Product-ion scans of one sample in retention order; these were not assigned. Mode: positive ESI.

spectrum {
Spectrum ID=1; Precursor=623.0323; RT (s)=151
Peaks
> 331.943,6
> 351.951,6
> 393.964,16
> 413.972,9
> 415.967,8
> 455.982,15
> 457.977,5
> 475.989,14
> 477.985,31
> 540.004,75
> 541.007,7
> 558.016,23
> 623.032,100
}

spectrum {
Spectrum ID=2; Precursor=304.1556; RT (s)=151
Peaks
> 72.051,16
> 86.069,28
> 98.038,5
> 117.033,8
> 118.040,8
> 119.026,5
> 120.057,5
> 123.059,5
> 126.067,6
> 129.076,5
> 130.042,24
> 131.058,8
> 132.058,47
> 132.080,11
> 133.065,10
> 142.043,5
> 144.058,45
> 145.003,5
> 145.062,8
> 146.039,20
> 146.096,12
> 157.115,10
> 159.019,5
> 159.071,100
> 160.074,10
> 169.117,5
> 170.040,38
> 171.096,7
> 173.114,8
> 188.054,33
> 189.053,6
> 203.121,12
> 211.048,5
> 229.063,7
> 247.073,7
> 287.127,7
}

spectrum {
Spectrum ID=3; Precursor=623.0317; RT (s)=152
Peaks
> 269.924,5
> 289.931,5
> 290.915,4
> 331.944,8
> 351.950,6
> 373.959,4
> 393.963,15
> 395.958,4
> 413.970,9
> 415.966,13
> 455.982,15
> 457.980,7
> 475.989,19
> 477.985,28
> 540.004,79
> 541.006,9
> 558.014,25
> 623.031,100
}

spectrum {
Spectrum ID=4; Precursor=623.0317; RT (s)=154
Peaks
> 331.943,7
> 351.951,4
> 393.963,11
> 413.973,7
> 415.967,9
> 455.984,15
> 457.978,4
> 475.990,12
> 477.984,26
> 478.983,4
> 540.004,69
> 541.005,7
> 558.013,22
> 623.031,100
}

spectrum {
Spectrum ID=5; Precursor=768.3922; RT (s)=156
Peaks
> 110.046,6
> 156.056,21
> 166.043,5
> 183.056,7
> 235.105,27
> 253.116,100
> 254.118,17
> 284.112,11
> 302.122,7
> 341.137,4
> 366.206,10
> 367.153,35
> 368.156,5
> 385.163,42
> 403.177,7
> 498.248,12
> 499.262,5
> 516.258,5
> 768.387,52
}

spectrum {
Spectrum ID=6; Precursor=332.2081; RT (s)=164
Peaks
> 86.070,39
> 87.029,5
> 119.059,5
> 120.058,6
> 128.084,16
> 130.062,4
> 153.070,4
> 159.070,4
> 173.109,100
> 174.114,8
> 217.064,4
}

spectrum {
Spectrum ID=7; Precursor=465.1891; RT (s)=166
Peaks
> 120.057,10
> 191.100,2
> 211.090,2
> 245.095,8
> 251.080,2
> 262.136,2
> 295.098,2
> 349.174,5
> 350.172,2
> 407.181,43
> 408.185,10
> 409.179,2
> 465.189,100
}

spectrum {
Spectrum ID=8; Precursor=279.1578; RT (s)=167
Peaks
> 86.069,23
> 103.028,7
> 120.057,100
> 121.060,10
> 166.067,6
}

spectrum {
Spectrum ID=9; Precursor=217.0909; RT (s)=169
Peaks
> 83.022,30
> 99.017,6
> 101.035,15
> 111.019,58
> 113.035,18
> 127.051,18
> 155.049,100
> 156.053,5
> 173.061,36
> 217.092,7
}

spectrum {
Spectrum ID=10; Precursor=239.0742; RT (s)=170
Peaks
> 95.021,5
> 105.045,14
> 109.040,5
> 109.074,4
> 119.063,5
> 121.042,5
> 123.057,4
> 128.037,5
> 130.054,5
> 131.066,7
> 133.077,8
> 135.036,4
> 135.059,5
> 135.095,4
> 149.080,4
> 160.064,6
> 163.019,4
> 163.090,4
> 173.029,5
> 207.052,5
> 239.075,100
}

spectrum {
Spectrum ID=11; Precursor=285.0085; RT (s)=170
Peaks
> 65.009,5
> 92.023,84
> 93.026,4
> 108.019,100
> 109.022,8
> 110.035,7
> 129.993,13
> 155.991,86
> 156.993,5
}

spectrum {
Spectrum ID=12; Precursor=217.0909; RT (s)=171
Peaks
> 83.021,49
> 91.028,9
> 93.007,5
> 97.038,5
> 99.017,7
> 101.034,25
> 103.028,4
> 105.043,7
> 111.019,83
> 113.035,22
> 115.030,7
> 119.063,5
> 127.029,4
> 127.053,10
> 129.033,6
> 137.038,8
> 155.049,100
> 156.055,11
> 173.061,28
> 174.060,5
> 203.048,4
> 217.091,6
}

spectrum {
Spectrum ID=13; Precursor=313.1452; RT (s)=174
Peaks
> 95.022,5
> 103.029,5
> 119.060,5
> 120.057,100
> 121.059,11
> 123.057,5
> 135.055,6
> 153.071,4
> 159.062,5
> 162.080,6
> 173.073,5
> 181.068,5
> 189.108,4
> 191.087,4
> 205.106,4
> 293.122,4
> 311.137,17
> 311.172,33
}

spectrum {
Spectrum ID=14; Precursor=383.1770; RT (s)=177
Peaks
> 93.043,4
> 109.042,5
> 120.058,4
> 137.039,5
> 149.077,6
> 163.055,4
> 167.088,4
> 173.042,4
> 177.074,10
> 237.095,5
> 283.140,4
> 353.186,10
> 381.180,100
}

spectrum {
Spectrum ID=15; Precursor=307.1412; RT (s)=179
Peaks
> 91.028,6
> 97.001,6
> 105.044,6
> 107.062,13
> 109.040,9
> 111.060,7
> 120.059,15
> 131.064,6
> 133.080,11
> 136.038,13
> 143.065,9
> 144.059,7
> 147.062,7
> 149.074,6
> 157.079,7
> 159.096,6
> 163.016,8
> 163.040,6
> 167.047,10
> 173.022,6
> 176.999,100
> 179.009,7
> 185.080,6
> 189.081,6
> 195.011,46
> 223.095,6
> 233.099,7
> 240.079,7
> 245.063,8
> 247.049,7
> 247.078,7
> 249.096,7
> 289.126,22
> 291.149,8
> 305.126,20
> 307.143,90
}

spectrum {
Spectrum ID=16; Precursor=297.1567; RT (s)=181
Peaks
> 91.027,7
> 105.043,4
> 107.062,8
> 109.044,6
> 111.054,3
> 119.022,5
> 121.041,4
> 129.017,3
> 133.044,6
> 137.073,3
> 149.077,5
> 151.089,3
> 153.071,3
> 163.013,4
> 163.057,5
> 163.091,3
> 164.094,4
> 167.087,4
> 171.054,3
> 173.114,4
> 181.078,4
> 182.062,4
> 187.060,3
> 187.093,5
> 197.067,4
> 211.044,3
> 217.103,3
> 220.045,4
> 245.059,3
> 264.119,3
> 295.141,19
> 297.156,100
}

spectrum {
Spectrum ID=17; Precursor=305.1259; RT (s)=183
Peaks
> 83.021,4
> 93.045,4
> 109.000,4
> 109.076,6
> 117.049,5
> 121.003,8
> 123.058,5
> 137.004,6
> 139.091,4
> 145.043,5
> 149.109,8
> 152.034,9
> 159.065,5
> 159.094,5
> 165.000,8
> 173.039,5
> 173.076,4
> 182.096,5
> 185.077,5
> 187.023,4
> 213.039,5
> 229.033,15
> 231.046,7
> 257.030,100
> 258.035,25
> 259.044,5
> 305.123,41
}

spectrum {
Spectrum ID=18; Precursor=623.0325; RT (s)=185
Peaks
> 287.936,4
> 289.933,6
> 290.916,4
> 311.935,4
> 329.948,4
> 331.944,9
> 351.952,7
> 353.948,5
> 393.963,16
> 413.971,10
> 415.967,11
> 455.982,18
> 457.977,7
> 475.989,19
> 477.985,32
> 478.987,4
> 540.003,80
> 541.008,9
> 558.015,28
> 623.031,100
}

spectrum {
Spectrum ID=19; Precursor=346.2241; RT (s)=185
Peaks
> 86.069,49
> 128.083,9
> 146.097,20
> 155.099,4
> 173.109,100
> 174.112,6
}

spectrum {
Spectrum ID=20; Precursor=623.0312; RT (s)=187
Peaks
> 125.968,5
> 289.931,4
> 331.944,9
> 351.952,5
> 353.946,4
> 393.963,14
> 413.971,9
> 415.967,7
> 455.983,15
> 457.981,5
> 475.990,14
> 477.986,27
> 540.003,71
> 541.007,9
> 558.014,22
> 623.031,100
}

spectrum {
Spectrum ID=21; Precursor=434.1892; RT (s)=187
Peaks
> 75.993,9
> 99.055,6
> 109.076,5
> 115.992,6
> 127.089,16
> 129.043,4
> 130.028,4
> 143.990,6
> 159.063,100
> 160.068,10
> 161.059,5
> 162.001,24
> 179.029,16
> 202.108,16
> 233.045,8
> 287.130,20
> 288.134,5
> 359.154,9
}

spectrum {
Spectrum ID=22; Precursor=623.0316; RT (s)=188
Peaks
> 289.931,4
> 331.945,10
> 351.950,6
> 353.946,4
> 393.964,16
> 395.958,4
> 413.971,11
> 415.967,10
> 455.983,14
> 457.979,5
> 475.989,14
> 477.985,33
> 478.988,4
> 540.004,76
> 541.007,9
> 558.015,23
> 623.032,100
}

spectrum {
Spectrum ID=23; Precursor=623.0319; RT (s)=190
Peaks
> 289.930,5
> 291.926,4
> 331.946,8
> 351.952,5
> 393.964,17
> 395.960,5
> 413.971,10
> 415.967,10
> 455.983,14
> 457.981,4
> 475.989,14
> 477.985,27
> 540.003,74
> 541.004,10
> 558.015,21
> 623.031,100
}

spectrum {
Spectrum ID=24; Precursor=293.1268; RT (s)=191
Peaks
> 120.058,6
> 133.006,18
> 136.040,56
> 137.039,5
> 163.019,100
> 164.023,8
> 181.032,15
> 203.090,11
> 231.086,10
> 247.082,19
> 248.090,23
> 257.104,5
> 275.117,6
> 293.126,33
}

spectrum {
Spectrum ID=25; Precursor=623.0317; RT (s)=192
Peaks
> 269.927,4
> 287.936,4
> 291.929,4
> 331.944,7
> 351.950,6
> 393.963,16
> 413.972,10
> 415.966,9
> 455.982,15
> 457.977,5
> 475.989,18
> 477.986,30
> 478.985,4
> 540.004,80
> 541.004,9
> 558.016,24
> 623.032,100
}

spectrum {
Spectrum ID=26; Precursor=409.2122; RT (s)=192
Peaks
> 70.037,4
> 120.057,13
> 133.080,5
> 136.053,9
> 201.107,8
> 207.083,4
> 263.123,8
> 309.157,4
> 389.186,16
> 391.200,13
> 393.192,4
> 407.197,100
> 409.212,86
}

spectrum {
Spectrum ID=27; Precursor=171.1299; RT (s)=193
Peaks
> 72.016,100
> 83.058,16
> 89.045,19
> 98.979,6
> 103.981,5
> 121.996,5
> 141.048,5
> 171.132,22
}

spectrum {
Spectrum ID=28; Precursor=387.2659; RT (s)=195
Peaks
> 97.038,6
> 107.058,11
> 111.057,10
> 121.078,12
> 123.020,10
> 125.072,6
> 133.078,11
> 137.038,10
> 142.102,7
> 145.079,7
> 147.059,12
> 151.027,8
> 162.038,6
> 165.036,9
> 173.073,7
> 175.057,8
> 175.094,9
> 178.103,15
> 194.070,6
> 196.112,7
> 197.079,7
> 197.107,6
> 205.114,100
> 206.117,15
> 215.128,7
> 243.049,7
> 243.088,7
> 246.151,8
> 247.061,8
> 263.088,6
> 353.126,7
> 367.142,10
> 371.171,8
> 373.189,8
> 385.151,6
> 385.206,9
}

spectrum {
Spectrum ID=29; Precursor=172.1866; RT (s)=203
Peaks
> 60.050,6
> 103.983,6
> 121.996,12
> 131.985,6
> 141.050,7
> 152.998,5
> 172.187,100
}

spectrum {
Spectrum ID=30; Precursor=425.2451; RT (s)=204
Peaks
> 123.057,3
> 149.074,3
> 153.069,3
> 159.097,3
> 173.078,2
> 175.092,3
> 179.090,3
> 225.093,5
> 239.075,2
> 267.109,4
> 309.156,5
> 319.186,2
> 391.198,2
> 393.207,3
> 405.193,3
> 407.234,16
> 408.235,6
> 422.212,4
> 423.229,58
> 425.245,100
}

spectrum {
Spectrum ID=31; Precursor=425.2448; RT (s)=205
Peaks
> 123.057,4
> 136.038,5
> 149.073,4
> 167.087,5
> 191.086,4
> 283.145,4
> 361.197,4
> 405.183,4
> 405.209,5
> 407.236,11
> 422.209,5
> 423.228,85
> 425.244,100
}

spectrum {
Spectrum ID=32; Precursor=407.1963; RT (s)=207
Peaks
> 86.069,5
> 95.024,3
> 119.062,3
> 133.077,3
> 135.056,8
> 145.081,3
> 147.061,5
> 151.053,4
> 151.093,3
> 163.053,3
> 163.092,4
> 165.072,3
> 173.078,3
> 181.069,5
> 191.057,4
> 233.115,3
> 239.072,3
> 249.099,5
> 251.109,8
> 257.136,3
> 263.110,5
> 293.176,3
> 295.126,4
> 301.114,3
> 315.120,3
> 335.173,14
> 336.167,3
> 349.155,8
> 387.178,3
> 389.187,15
> 389.261,3
> 391.170,3
> 404.267,4
> 405.180,55
> 405.263,4
> 407.197,100
}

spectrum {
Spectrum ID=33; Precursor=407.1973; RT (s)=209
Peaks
> 107.061,5
> 109.040,5
> 109.075,4
> 111.057,3
> 119.062,3
> 127.091,4
> 133.043,5
> 133.078,4
> 147.022,5
> 149.074,5
> 159.057,4
> 159.098,7
> 173.078,3
> 199.161,4
> 203.091,4
> 205.069,4
> 207.086,4
> 207.124,4
> 233.098,5
> 248.078,9
> 249.094,5
> 251.110,71
> 252.117,8
> 263.111,4
> 265.128,8
> 275.112,3
> 293.124,12
> 294.125,5
> 295.147,4
> 309.155,4
> 335.173,3
> 349.154,4
> 389.178,6
> 405.182,38
> 405.214,21
> 407.198,100
}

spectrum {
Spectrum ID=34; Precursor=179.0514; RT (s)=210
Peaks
> 65.009,4
> 91.027,72
> 92.032,5
> 107.025,4
> 118.019,5
> 119.025,100
> 120.028,9
> 121.005,5
> 137.036,5
> 147.022,59
}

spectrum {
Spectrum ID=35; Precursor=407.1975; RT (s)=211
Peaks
> 107.060,5
> 119.062,5
> 120.057,6
> 137.038,4
> 145.082,7
> 147.094,6
> 151.054,4
> 167.048,4
> 233.101,16
> 249.097,5
> 251.112,96
> 252.116,19
> 265.127,8
> 275.110,6
> 291.148,4
> 293.124,27
> 307.144,4
> 309.155,8
> 349.154,8
> 387.173,4
> 389.187,11
> 391.198,4
> 405.182,29
> 405.215,20
> 407.197,100
}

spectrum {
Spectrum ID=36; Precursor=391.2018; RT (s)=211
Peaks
> 85.038,4
> 93.043,4
> 105.045,7
> 107.063,4
> 123.054,5
> 127.056,4
> 146.038,4
> 153.036,4
> 155.087,4
> 157.080,5
> 159.095,7
> 163.091,4
> 167.085,4
> 169.076,4
> 170.040,5
> 187.098,5
> 189.072,6
> 207.085,5
> 207.126,4
> 213.040,4
> 229.907,4
> 235.079,7
> 251.114,7
> 263.096,4
> 277.101,4
> 303.148,4
> 305.161,7
> 325.022,4
> 333.156,5
> 349.186,5
> 373.196,9
> 374.194,4
> 375.204,11
> 389.183,28
> 389.244,81
> 391.202,100
}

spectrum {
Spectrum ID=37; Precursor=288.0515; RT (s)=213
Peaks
> 196.983,15
> 198.979,7
> 212.979,29
> 214.975,7
> 256.024,100
> 257.027,11
> 258.022,19
}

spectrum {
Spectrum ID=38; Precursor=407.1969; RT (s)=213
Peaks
> 86.070,16
> 107.023,6
> 120.061,12
> 123.059,8
> 123.090,7
> 137.036,9
> 143.065,6
> 145.080,11
> 147.061,6
> 149.074,7
> 161.072,6
> 163.088,7
> 165.071,10
> 173.110,7
> 177.068,6
> 180.084,7
> 187.091,8
> 195.101,7
> 203.088,9
> 205.109,8
> 233.098,7
> 249.097,9
> 251.110,14
> 263.114,8
> 265.092,7
> 293.126,8
> 307.143,7
> 335.172,9
> 345.194,7
> 359.176,7
> 363.200,9
> 387.171,11
> 389.184,14
> 405.182,53
> 405.216,60
> 407.196,100
}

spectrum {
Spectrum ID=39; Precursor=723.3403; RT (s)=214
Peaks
> 137.037,100
> 138.041,7
> 151.055,10
> 163.055,27
> 164.060,6
> 175.057,5
> 187.059,5
> 189.071,4
> 203.090,12
> 241.071,4
> 267.092,5
> 271.082,11
> 273.102,8
> 293.105,4
> 299.116,7
> 323.115,5
> 325.133,6
> 429.164,11
> 430.171,6
> 431.176,5
> 457.192,7
> 461.191,13
> 462.194,6
> 479.205,8
> 619.266,5
> 651.301,4
> 721.376,4
> 721.417,5
}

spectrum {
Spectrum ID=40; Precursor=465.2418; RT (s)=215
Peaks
> 95.059,14
> 119.061,10
> 123.058,8
> 133.078,13
> 136.040,11
> 137.037,11
> 137.075,9
> 145.081,13
> 157.081,13
> 159.097,12
> 161.113,9
> 169.081,11
> 171.099,8
> 183.100,10
> 185.113,15
> 189.111,9
> 197.114,13
> 201.110,9
> 207.096,8
> 223.132,10
> 241.145,9
> 251.166,17
> 267.162,12
> 269.177,21
> 297.176,8
> 307.195,9
> 309.158,17
> 335.228,27
> 420.284,10
> 431.287,13
> 448.271,12
> 449.300,56
> 450.305,14
> 462.277,13
> 463.226,74
> 465.241,100
}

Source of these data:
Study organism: Several mushrooms species
Instrument: impact HD
This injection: material: mushroom fruiting body tissue; extract: methanol; setting: wild collected, mushroom festival, rural
Project: Mount Pisgah Mushrooms 2019 Samples
